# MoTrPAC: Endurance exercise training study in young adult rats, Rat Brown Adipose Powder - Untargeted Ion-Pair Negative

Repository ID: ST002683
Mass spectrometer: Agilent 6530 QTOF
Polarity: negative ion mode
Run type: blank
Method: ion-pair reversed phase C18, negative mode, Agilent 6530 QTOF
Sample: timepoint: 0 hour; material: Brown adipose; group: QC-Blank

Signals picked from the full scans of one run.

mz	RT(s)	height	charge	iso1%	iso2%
715.960	138	2.0e3	-	-	-
730.834	138	1.9e3	-	-	-
556.868	138	1.9e3	-	-	-
274.919	138	1.6e3	-	-	-
401.974	138	1.5e3	-	-	-
393.966	139	3.0e3	-	-	-
568.930	139	2.1e3	-	-	-
496.937	139	2.1e3	-	-	-
710.891	139	2.0e3	-	-	-
608.912	139	1.9e3	-	-	-
531.917	139	1.6e3	-	-	-
775.925	139	1.6e3	-	-	-
475.971	140	3.3e3	-	-	-
434.015	140	3.1e3	-	-	-
707.952	140	1.5e3	-	-	-
787.968	140	1.5e3	-	-	-
300.115	141	4.1e3	-	-	-
588.028	141	4.0e3	-	-	-
560.075	141	3.2e3	-	-	-
293.093	141	3.1e3	-	-	-
640.080	141	3.0e3	-	-	-
631.959	141	3.0e3	-	-	-
551.950	141	2.8e3	-	-	-
676.050	141	2.4e3	-	-	-
658.078	141	2.4e3	-	-	-
710.048	141	2.4e3	-	-	-
467.951	141	2.2e3	-	-	-
553.967	141	2.0e3	-	-	-
690.001	141	1.7e3	-	-	-
717.068	141	1.6e3	-	-	-
874.055	141	1.5e3	-	-	-
218.854	141	1.5e3	-	-	-
617.200	142	3.8e3	-	-	-
670.031	142	3.6e3	-	-	-
494.071	142	3.4e3	-	-	-
500.092	142	3.2e3	-	-	-
396.069	142	3.1e3	-	-	-
314.065	142	3.0e3	-	-	-
391.967	142	2.9e3	-	-	-
473.969	142	2.9e3	-	-	-
